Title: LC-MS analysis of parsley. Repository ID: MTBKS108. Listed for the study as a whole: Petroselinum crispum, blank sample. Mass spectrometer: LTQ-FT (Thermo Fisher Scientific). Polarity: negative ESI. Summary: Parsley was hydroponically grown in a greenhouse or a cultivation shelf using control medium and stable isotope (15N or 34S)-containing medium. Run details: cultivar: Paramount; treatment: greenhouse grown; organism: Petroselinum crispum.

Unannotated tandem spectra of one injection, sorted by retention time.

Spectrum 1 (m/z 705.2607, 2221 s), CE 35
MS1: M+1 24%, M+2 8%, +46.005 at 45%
ABUNDANT [50-100%]:
378.9921 / 380.0473 / 541.1049 / 542.1578 / 543.8458
LESS ABUNDANT [10-50%]:
288.9538 / 375.9725 / 377.9446 / 437.9842 / 451.9731 / 540.2093 / 688.3681
LOW ABUNDANCE [0-10%]:
233.1795 / 335.8439 / 359.1684 / 411.4322 / 418.3574 / 692.2335

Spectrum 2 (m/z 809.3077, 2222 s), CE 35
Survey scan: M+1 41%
ABUNDANT [50-100%]:
483.9454 / 646.2587 / 750.3069 / 766.4450 / 792.3993
LESS ABUNDANT [10-50%]:
325.0778 / 336.1773 / 353.2355 / 562.2641 / 581.2972 / 597.6251 / 626.9951 / 660.7095 / 672.0997 / 676.2203 / 677.1387 / 689.4389 / 694.4658 / 695.8165 / 710.2310 / 732.2775 / 791.4396

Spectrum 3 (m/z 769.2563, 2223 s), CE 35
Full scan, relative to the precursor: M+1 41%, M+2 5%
ABUNDANT [50-100%]:
752.4590
LESS ABUNDANT [10-50%]:
345.2374 / 443.2277 / 593.5212 / 615.5361 / 626.3130 / 650.1274 / 665.0676 / 688.2894 / 689.2170 / 726.4456 / 734.0909
LOW ABUNDANCE [0-10%]:
280.1751 / 326.2094 / 432.4917 / 590.2540 / 608.0999 / 664.4011 / 666.2701

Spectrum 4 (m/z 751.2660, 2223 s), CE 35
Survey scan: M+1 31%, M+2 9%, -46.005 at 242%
ABUNDANT [50-100%]:
301.3070 / 425.0341 / 570.7467 / 631.3804 / 733.2726
LESS ABUNDANT [10-50%]:
246.8076 / 357.2184 / 394.2622 / 417.0265 / 433.2038 / 447.0527 / 470.2463 / 527.1938 / 571.6716 / 588.8528 / 633.5161 / 669.4485 / 721.3319

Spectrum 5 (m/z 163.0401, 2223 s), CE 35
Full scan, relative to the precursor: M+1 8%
ABUNDANT [50-100%]:
118.9378

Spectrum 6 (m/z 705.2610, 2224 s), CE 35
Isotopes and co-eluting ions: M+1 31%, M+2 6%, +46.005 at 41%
ABUNDANT [50-100%]:
379.2272 / 380.1010 / 542.1061
LESS ABUNDANT [10-50%]:
376.1302 / 378.1399 / 540.4062 / 541.2429 / 544.0662 / 550.2189 / 688.3864
LOW ABUNDANCE [0-10%]:
259.9949 / 276.9611 / 277.9933 / 324.9632 / 442.1685 / 494.1458 / 543.1455 / 564.3160 / 646.1838 / 676.2792 / 687.2894 / 689.6774

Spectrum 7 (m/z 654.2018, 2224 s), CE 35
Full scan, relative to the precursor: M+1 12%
ABUNDANT [50-100%]:
325.0595 / 326.1191 / 328.1398 / 456.1893 / 478.3887 / 636.5154
LESS ABUNDANT [10-50%]:
327.1624 / 430.1486 / 518.2079 / 521.2161 / 590.4211 / 608.5131 / 618.5195
LOW ABUNDANCE [0-10%]:
355.1882 / 455.5131 / 609.1252

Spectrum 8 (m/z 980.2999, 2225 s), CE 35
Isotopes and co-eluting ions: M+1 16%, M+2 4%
ABUNDANT [50-100%]:
536.5178 / 861.6237

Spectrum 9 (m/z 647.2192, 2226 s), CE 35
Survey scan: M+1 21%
ABUNDANT [50-100%]:
297.2097 / 408.0936 / 445.2045 / 469.2060 / 485.2760 / 574.8654 / 586.3445
LESS ABUNDANT [10-50%]:
301.0963 / 331.2603 / 337.2184 / 343.2076 / 433.1410 / 466.8908 / 629.3143

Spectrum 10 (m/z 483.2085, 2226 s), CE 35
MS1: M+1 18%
ABUNDANT [50-100%]:
174.8392 / 307.1287 / 308.2941 / 406.2628 / 423.2000 / 424.3103 / 465.2160 / 466.2502
LESS ABUNDANT [10-50%]:
156.8680 / 161.0402 / 176.0607 / 339.2533 / 365.1819 / 366.3403 / 403.3312 / 404.0979 / 421.3133 / 447.3130
LOW ABUNDANCE [0-10%]:
161.8934 / 347.0844 / 377.2786 / 440.1459

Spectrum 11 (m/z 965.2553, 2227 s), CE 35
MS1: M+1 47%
ABUNDANT [50-100%]:
476.9225 / 651.2260 / 742.4742 / 833.0862
LESS ABUNDANT [10-50%]:
639.2271 / 671.3842 / 921.7792

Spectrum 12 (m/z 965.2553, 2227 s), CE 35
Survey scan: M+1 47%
ABUNDANT [50-100%]:
478.1688
LESS ABUNDANT [10-50%]:
477.1093 / 580.3323 / 640.2198 / 906.3423 / 922.3820
LOW ABUNDANCE [0-10%]:
325.2239 / 378.2008 / 450.3116 / 693.0240 / 876.4465

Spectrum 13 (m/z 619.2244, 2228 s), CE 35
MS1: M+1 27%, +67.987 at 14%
ABUNDANT [50-100%]:
529.0591 / 601.4846
LESS ABUNDANT [10-50%]:
241.1424 / 322.8290 / 446.2188 / 517.3677 / 575.3402 / 583.1417

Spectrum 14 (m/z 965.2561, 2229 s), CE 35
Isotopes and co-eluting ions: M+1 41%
ABUNDANT [50-100%]:
640.1382
LESS ABUNDANT [10-50%]:
477.2914 / 478.2794 / 519.0912 / 639.0947 / 840.6929
LOW ABUNDANCE [0-10%]:
314.2459 / 357.1348 / 561.9177 / 601.5814 / 790.5182 / 803.2757 / 948.4910

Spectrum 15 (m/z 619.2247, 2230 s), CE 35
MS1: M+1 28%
ABUNDANT [50-100%]:
293.2841
LESS ABUNDANT [10-50%]:
211.2655 / 299.1322 / 325.1207 / 349.1469 / 365.1013 / 375.4348 / 438.9871 / 457.1758 / 475.2747 / 517.4606 / 559.4422 / 573.3181 / 575.4547 / 602.2462

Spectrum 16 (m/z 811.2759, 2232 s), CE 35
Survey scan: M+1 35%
ABUNDANT [50-100%]:
485.2881
LOW ABUNDANCE [0-10%]:
483.3412 / 563.4991 / 631.3481 / 647.4345 / 721.0831 / 751.2151 / 767.0999

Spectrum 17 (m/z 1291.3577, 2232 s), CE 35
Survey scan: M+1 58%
ABUNDANT [50-100%]:
1255.0186 / 1260.0391

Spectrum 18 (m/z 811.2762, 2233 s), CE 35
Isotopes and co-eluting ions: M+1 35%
ABUNDANT [50-100%]:
485.2653
LOW ABUNDANCE [0-10%]:
293.1862 / 647.3951 / 750.9023 / 766.6928 / 767.4728 / 792.3379 / 793.5106

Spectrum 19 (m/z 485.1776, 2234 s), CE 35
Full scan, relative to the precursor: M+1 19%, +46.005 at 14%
ABUNDANT [50-100%]:
189.0246 / 305.2605
LESS ABUNDANT [10-50%]:
161.0617 / 203.0323 / 221.0855 / 323.2024 / 467.2168
LOW ABUNDANCE [0-10%]:
145.1415 / 146.1126 / 158.9887 / 160.0988 / 175.1051 / 187.1448 / 229.1743 / 277.2781 / 295.2248 / 308.3360 / 339.3421 / 406.3718 / 424.2799 / 457.2506 / 466.5635

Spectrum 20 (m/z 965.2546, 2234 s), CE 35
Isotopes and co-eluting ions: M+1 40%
ABUNDANT [50-100%]:
478.0709 / 641.2133 / 949.1082
LESS ABUNDANT [10-50%]:
477.1717 / 479.3483 / 679.4428 / 787.2348 / 805.2875 / 857.7477 / 865.2665 / 905.2860 / 923.2832 / 935.2288
LOW ABUNDANCE [0-10%]:
625.5904

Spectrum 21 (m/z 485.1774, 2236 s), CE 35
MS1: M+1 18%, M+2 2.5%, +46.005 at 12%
ABUNDANT [50-100%]:
189.0626 / 305.1905
LESS ABUNDANT [10-50%]:
161.1020 / 203.0473 / 221.1558 / 323.2028 / 467.3279
LOW ABUNDANCE [0-10%]:
145.0265 / 146.0931 / 159.1220 / 175.0942 / 229.1211 / 245.1371 / 277.2015 / 308.3125 / 339.2711 / 406.3307 / 424.1391 / 438.2628 / 439.3233 / 457.2442 / 466.4085

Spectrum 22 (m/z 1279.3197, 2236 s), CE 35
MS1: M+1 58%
ABUNDANT [50-100%]:
1235.2709

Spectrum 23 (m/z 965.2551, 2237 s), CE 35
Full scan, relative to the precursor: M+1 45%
ABUNDANT [50-100%]:
299.8590 / 479.1663 / 588.5585 / 763.1970 / 949.5529
LESS ABUNDANT [10-50%]:
505.1465 / 520.0433 / 523.2659 / 629.3538 / 633.3682 / 725.4807 / 791.2070 / 797.4529 / 815.9603 / 889.5952 / 952.6653

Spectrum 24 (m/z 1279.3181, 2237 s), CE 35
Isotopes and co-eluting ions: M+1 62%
ABUNDANT [50-100%]:
793.4567 / 1115.7239 / 1243.1073

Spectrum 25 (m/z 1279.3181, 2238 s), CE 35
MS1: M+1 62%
ABUNDANT [50-100%]:
639.2002
LESS ABUNDANT [10-50%]:
477.1985
LOW ABUNDANCE [0-10%]:
476.1496 / 491.0292 / 505.5212 / 507.4427 / 522.6109 / 609.4087 / 941.2322 / 1118.0249

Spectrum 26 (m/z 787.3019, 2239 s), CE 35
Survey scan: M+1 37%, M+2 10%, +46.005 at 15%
ABUNDANT [50-100%]:
325.1091
LESS ABUNDANT [10-50%]:
461.2170
LOW ABUNDANCE [0-10%]:
293.1362 / 357.1350 / 411.1247 / 429.1287 / 607.1442 / 625.2498 / 651.2574 / 669.1342 / 672.1742 / 694.6501 / 697.0616 / 741.0625 / 743.1906 / 768.4630 / 769.3271

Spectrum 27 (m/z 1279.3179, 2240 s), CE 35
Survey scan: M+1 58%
ABUNDANT [50-100%]:
639.1038
LESS ABUNDANT [10-50%]:
477.0759 / 507.0868
LOW ABUNDANCE [0-10%]:
579.5793 / 740.1608 / 905.3069 / 930.1744 / 942.6600 / 1025.4584 / 1150.0510 / 1237.2808

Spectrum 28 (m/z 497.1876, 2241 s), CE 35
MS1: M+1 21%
ABUNDANT [50-100%]:
335.0818
LESS ABUNDANT [10-50%]:
173.0439 / 275.1262
LOW ABUNDANCE [0-10%]:
197.1560 / 215.1208 / 245.0837 / 317.3372 / 437.2574 / 453.3083 / 461.2267 / 479.3791

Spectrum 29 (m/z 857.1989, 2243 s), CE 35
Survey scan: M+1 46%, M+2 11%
ABUNDANT [50-100%]:
813.0909
LESS ABUNDANT [10-50%]:
609.1033
LOW ABUNDANCE [0-10%]:
489.3252 / 531.1955 / 651.1068 / 838.2318

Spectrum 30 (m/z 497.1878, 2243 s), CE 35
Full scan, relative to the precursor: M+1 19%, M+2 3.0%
ABUNDANT [50-100%]:
335.1375
LESS ABUNDANT [10-50%]:
173.0787 / 275.1381 / 437.2826
LOW ABUNDANCE [0-10%]:
197.1342 / 215.1885 / 245.1083 / 305.2462 / 341.1068 / 451.2208 / 453.2534 / 461.2003 / 479.1654

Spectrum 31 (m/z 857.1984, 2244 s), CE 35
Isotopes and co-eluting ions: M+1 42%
ABUNDANT [50-100%]:
813.2286
LESS ABUNDANT [10-50%]:
609.2892
LOW ABUNDANCE [0-10%]:
651.2385

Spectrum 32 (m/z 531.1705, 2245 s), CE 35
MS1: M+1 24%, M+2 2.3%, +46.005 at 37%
ABUNDANT [50-100%]:
487.0975
LESS ABUNDANT [10-50%]:
413.2302 / 431.2930 / 473.0964 / 513.0270
LOW ABUNDANCE [0-10%]:
165.0909 / 327.2667 / 369.2753 / 485.0695 / 489.2067

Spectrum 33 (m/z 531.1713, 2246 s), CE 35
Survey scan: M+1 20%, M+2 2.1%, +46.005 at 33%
ABUNDANT [50-100%]:
487.0644
LESS ABUNDANT [10-50%]:
413.1917 / 431.1667 / 473.1816 / 513.0679
LOW ABUNDANCE [0-10%]:
327.0992 / 369.2605 / 485.2781

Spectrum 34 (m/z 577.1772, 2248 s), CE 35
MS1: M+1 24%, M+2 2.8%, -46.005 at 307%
ABUNDANT [50-100%]:
457.2150 / 517.2104 / 531.4022 / 532.6588 / 533.3361 / 547.1423 / 559.0346
LESS ABUNDANT [10-50%]:
275.1421 / 290.8130 / 352.1910 / 397.3578 / 427.1868 / 429.2997 / 455.6992 / 456.5480 / 479.0463 / 485.1003 / 487.2221 / 519.1948 / 535.3494 / 541.2999 / 542.7401

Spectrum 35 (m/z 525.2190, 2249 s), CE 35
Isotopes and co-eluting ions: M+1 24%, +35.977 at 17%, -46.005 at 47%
ABUNDANT [50-100%]:
507.3480
LESS ABUNDANT [10-50%]:
345.3231 / 465.1873
LOW ABUNDANCE [0-10%]:
199.0293 / 215.2474 / 237.2234 / 251.7626 / 254.0143 / 291.3110 / 319.1592 / 347.2782 / 349.2712 / 357.4156 / 363.2736 / 374.2068 / 393.2392 / 433.1047 / 445.3144 / 463.3928 / 483.3420 / 489.4551 / 491.2178

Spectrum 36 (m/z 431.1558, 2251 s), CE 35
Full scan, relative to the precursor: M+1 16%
ABUNDANT [50-100%]:
136.9897
LESS ABUNDANT [10-50%]:
179.0076 / 293.1022 / 298.8674 / 387.1840
LOW ABUNDANCE [0-10%]:
131.0637 / 148.9164 / 153.1744 / 159.1181 / 165.1785 / 191.1522 / 269.0076 / 281.1949 / 299.9761 / 310.9651 / 314.8900 / 319.0334 / 341.1100 / 357.3695 / 371.3037 / 384.8930 / 416.2939

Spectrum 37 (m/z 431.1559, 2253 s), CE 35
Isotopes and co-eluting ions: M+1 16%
ABUNDANT [50-100%]:
137.0080
LESS ABUNDANT [10-50%]:
179.0096 / 299.0702 / 387.1788
LOW ABUNDANCE [0-10%]:
134.8951 / 142.9111 / 165.0828 / 191.1045 / 208.9522 / 217.1544 / 239.0091 / 251.2016 / 270.0591 / 280.9677 / 293.3021 / 296.9589 / 311.0960 / 315.1207 / 328.9562 / 337.9768 / 341.2435 / 413.1786

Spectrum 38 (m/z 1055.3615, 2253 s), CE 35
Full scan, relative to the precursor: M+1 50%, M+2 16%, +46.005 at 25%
ABUNDANT [50-100%]:
555.5986 / 617.3849 / 696.2515 / 908.4036 / 993.3828 / 1037.2544

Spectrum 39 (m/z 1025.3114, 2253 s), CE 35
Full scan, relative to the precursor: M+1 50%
ABUNDANT [50-100%]:
865.1421
LESS ABUNDANT [10-50%]:
437.3515 / 453.0902 / 636.9651 / 734.2312 / 820.6447 / 909.3921 / 1006.9194

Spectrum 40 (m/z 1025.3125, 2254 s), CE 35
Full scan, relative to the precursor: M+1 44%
ABUNDANT [50-100%]:
563.5275
LESS ABUNDANT [10-50%]:
513.4005 / 709.3905 / 862.7451 / 936.5117

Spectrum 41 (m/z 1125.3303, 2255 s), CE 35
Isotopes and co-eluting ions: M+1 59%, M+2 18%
ABUNDANT [50-100%]:
617.0389 / 675.5933 / 963.5869 / 1009.2681

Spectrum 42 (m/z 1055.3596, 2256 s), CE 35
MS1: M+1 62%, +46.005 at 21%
ABUNDANT [50-100%]:
617.3490 / 751.1964 / 814.9038 / 857.2755 / 1021.4464 / 1037.4725
LESS ABUNDANT [10-50%]:
987.2247

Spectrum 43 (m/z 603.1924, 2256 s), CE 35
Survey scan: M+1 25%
ABUNDANT [50-100%]:
431.2186
LESS ABUNDANT [10-50%]:
413.2640 / 585.2564
LOW ABUNDANCE [0-10%]:
189.1781 / 299.1250 / 465.2540

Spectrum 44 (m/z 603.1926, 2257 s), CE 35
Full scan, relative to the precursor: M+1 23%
ABUNDANT [50-100%]:
431.1448
LESS ABUNDANT [10-50%]:
413.1432 / 585.3061
LOW ABUNDANCE [0-10%]:
189.0517 / 299.1509 / 465.2542 / 525.1678

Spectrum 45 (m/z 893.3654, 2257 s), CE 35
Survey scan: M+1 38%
ABUNDANT [50-100%]:
387.1215 / 413.1501 / 431.0591 / 461.1832 / 487.0997 / 531.2367 / 584.8886 / 849.1203 / 875.4600
LESS ABUNDANT [10-50%]:
337.1191 / 341.1273 / 361.0346 / 427.1298 / 430.3909 / 489.2349 / 563.2456 / 641.1329 / 668.3821 / 764.4756 / 772.2320 / 833.2271 / 857.1711

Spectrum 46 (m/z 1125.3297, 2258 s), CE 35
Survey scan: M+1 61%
ABUNDANT [50-100%]:
690.2194
LESS ABUNDANT [10-50%]:
617.4299 / 647.5928 / 1052.6025

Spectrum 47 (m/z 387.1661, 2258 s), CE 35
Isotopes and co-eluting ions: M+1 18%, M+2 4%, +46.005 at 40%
ABUNDANT [50-100%]:
327.0116 / 345.2160
LESS ABUNDANT [10-50%]:
163.1320 / 165.0849 / 183.1167 / 224.8911 / 325.1900 / 328.1382 / 357.1107 / 369.1718
LOW ABUNDANCE [0-10%]:
112.9612 / 121.0088 / 139.1577 / 203.1835 / 223.1353 / 267.0833 / 279.1005 / 341.4149 / 360.2451 / 366.8215 / 372.3082

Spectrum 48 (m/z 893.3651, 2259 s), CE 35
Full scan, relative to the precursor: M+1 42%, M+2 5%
ABUNDANT [50-100%]:
431.0713
LESS ABUNDANT [10-50%]:
297.1384 / 360.8175 / 386.6644 / 387.3857 / 388.9225 / 413.1545 / 460.9991 / 487.0544 / 505.1366 / 531.1700 / 618.2208 / 763.5149 / 770.9922 / 772.0999 / 815.2307 / 849.3412 / 874.0385
LOW ABUNDANCE [0-10%]:
422.3629 / 473.3096 / 541.1826 / 863.0427

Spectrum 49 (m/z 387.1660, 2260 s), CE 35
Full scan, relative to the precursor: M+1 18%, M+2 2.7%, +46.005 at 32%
ABUNDANT [50-100%]:
163.0907 / 225.1906 / 327.2690
LESS ABUNDANT [10-50%]:
151.0888 / 165.1509 / 183.0597 / 207.0250 / 223.0932 / 258.1462 / 273.2884 / 325.0593 / 345.2946 / 359.0952 / 369.1023
LOW ABUNDANCE [0-10%]:
160.9820 / 221.1460 / 221.9263 / 299.2176 / 315.1707 / 343.2473

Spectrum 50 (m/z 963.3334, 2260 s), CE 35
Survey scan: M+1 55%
ABUNDANT [50-100%]:
875.4171
LESS ABUNDANT [10-50%]:
617.3515 / 642.0763 / 658.2220 / 933.2653

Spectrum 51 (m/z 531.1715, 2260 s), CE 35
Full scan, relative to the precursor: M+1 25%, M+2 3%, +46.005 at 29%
ABUNDANT [50-100%]:
488.1272
LESS ABUNDANT [10-50%]:
301.0795 / 414.1250 / 487.3575 / 514.1396 / 515.2402
LOW ABUNDANCE [0-10%]:
327.1593 / 413.1794 / 415.2274 / 429.2010 / 431.1729 / 432.2058 / 433.1542 / 445.2487 / 446.1814 / 474.1429 / 475.1440 / 485.2398 / 486.4260 / 489.2501 / 513.0854

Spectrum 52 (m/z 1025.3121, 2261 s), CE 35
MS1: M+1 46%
ABUNDANT [50-100%]:
894.3993
LESS ABUNDANT [10-50%]:
337.2732 / 658.1858 / 713.7499 / 776.4188 / 786.5582 / 990.7549

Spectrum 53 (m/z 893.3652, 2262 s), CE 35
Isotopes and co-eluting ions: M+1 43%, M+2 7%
ABUNDANT [50-100%]:
299.2371 / 462.2848 / 514.1910 / 532.0202 / 539.9498 / 600.2057 / 718.1281 / 777.8968 / 808.5092 / 850.3152 / 876.2375
LESS ABUNDANT [10-50%]:
387.1513 / 412.9645 / 530.8472 / 541.3773 / 630.0567 / 642.1447 / 723.0447 / 743.0389 / 816.5307 / 858.4060 / 864.2148

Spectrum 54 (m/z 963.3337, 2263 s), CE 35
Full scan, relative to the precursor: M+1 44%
ABUNDANT [50-100%]:
417.5221 / 557.2374 / 877.4621 / 945.3079

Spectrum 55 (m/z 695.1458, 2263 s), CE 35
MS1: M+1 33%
ABUNDANT [50-100%]:
651.2682
LESS ABUNDANT [10-50%]:
518.2898 / 650.3802
LOW ABUNDANCE [0-10%]:
324.3659 / 489.1404 / 500.3923 / 514.9976 / 519.3396 / 532.0157 / 565.2661 / 566.3981 / 575.2472 / 605.0701 / 643.0838 / 659.2552 / 664.4232 / 676.3785 / 677.3644

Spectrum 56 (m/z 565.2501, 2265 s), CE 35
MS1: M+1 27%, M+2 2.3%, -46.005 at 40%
ABUNDANT [50-100%]:
519.2514
LESS ABUNDANT [10-50%]:
402.2021
LOW ABUNDANCE [0-10%]:
323.2056 / 329.2079 / 347.3290 / 388.4620 / 389.3286 / 401.2026 / 403.2338 / 432.0093 / 433.2709 / 461.3434 / 475.4641 / 477.3378 / 505.3640 / 520.8581 / 546.2592 / 547.2707

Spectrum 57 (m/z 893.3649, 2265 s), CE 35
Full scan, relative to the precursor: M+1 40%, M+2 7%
ABUNDANT [50-100%]:
622.3253 / 850.3293
LESS ABUNDANT [10-50%]:
388.0583 / 429.6587 / 430.7236 / 432.0201 / 462.0546 / 550.0471 / 593.9496 / 646.3098 / 724.1966 / 744.3339 / 765.2579 / 773.4877 / 801.3008 / 831.4841 / 873.1813 / 876.1461
LOW ABUNDANCE [0-10%]:
559.3752 / 718.2823

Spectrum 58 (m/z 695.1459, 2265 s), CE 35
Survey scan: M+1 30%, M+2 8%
ABUNDANT [50-100%]:
651.2996
LESS ABUNDANT [10-50%]:
489.1563 / 650.4494
LOW ABUNDANCE [0-10%]:
518.2900 / 519.1418 / 531.1591 / 561.0176 / 565.0834 / 605.2667 / 648.9600 / 676.3215 / 677.1862 / 677.9235

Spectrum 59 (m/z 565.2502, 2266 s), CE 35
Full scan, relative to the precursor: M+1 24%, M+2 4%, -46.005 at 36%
ABUNDANT [50-100%]:
519.2601
LOW ABUNDANCE [0-10%]:
389.3267 / 401.3327 / 402.3514 / 403.3057 / 432.3134 / 505.2859 / 521.2790 / 523.4402 / 547.3415

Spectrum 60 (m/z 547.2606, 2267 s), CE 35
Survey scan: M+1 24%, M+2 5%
ABUNDANT [50-100%]:
501.2709
LESS ABUNDANT [10-50%]:
209.1265 / 371.1270 / 385.0576 / 457.1774 / 503.1977 / 529.3020
LOW ABUNDANCE [0-10%]:
179.2111 / 217.0093 / 265.1124 / 352.9803 / 357.2405 / 367.1414 / 396.3872 / 415.1851 / 427.3151 / 446.9120 / 460.2435 / 485.1390 / 505.3085 / 509.3406 / 528.1556

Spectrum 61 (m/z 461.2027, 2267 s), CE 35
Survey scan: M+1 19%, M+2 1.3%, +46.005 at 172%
ABUNDANT [50-100%]:
293.1481 / 294.0956
LESS ABUNDANT [10-50%]:
149.0519 / 191.0777 / 192.1121 / 233.1024 / 234.1086 / 299.2286 / 347.2346 / 444.2430
LOW ABUNDANCE [0-10%]:
149.9065 / 161.0422 / 162.0010 / 250.9959 / 300.0587 / 314.3062 / 329.0808 / 330.1996 / 372.1456 / 374.7444 / 434.2042 / 447.1921

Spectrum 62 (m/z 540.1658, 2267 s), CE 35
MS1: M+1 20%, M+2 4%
ABUNDANT [50-100%]:
272.0575
LESS ABUNDANT [10-50%]:
254.0559 / 306.0889 / 411.1187 / 522.2672
LOW ABUNDANCE [0-10%]:
160.0144 / 167.0293 / 177.0042 / 179.0228 / 189.1663 / 210.1484 / 211.0697 / 223.2088 / 267.1065 / 288.1611 / 377.2113 / 419.1892 / 484.2617 / 493.1447 / 495.3304 / 510.3538 / 521.4548

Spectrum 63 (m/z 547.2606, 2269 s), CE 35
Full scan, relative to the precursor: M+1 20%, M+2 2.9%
ABUNDANT [50-100%]:
501.1664
LESS ABUNDANT [10-50%]:
385.0895 / 457.0776 / 503.2560 / 529.2750
LOW ABUNDANCE [0-10%]:
357.3096 / 371.3301 / 417.1912 / 418.1141 / 419.3480 / 427.3557 / 429.4745 / 433.2467 / 447.1754 / 460.9709 / 485.3652 / 487.0142 / 499.2078 / 502.2274 / 505.2905 / 515.2182 / 528.5700
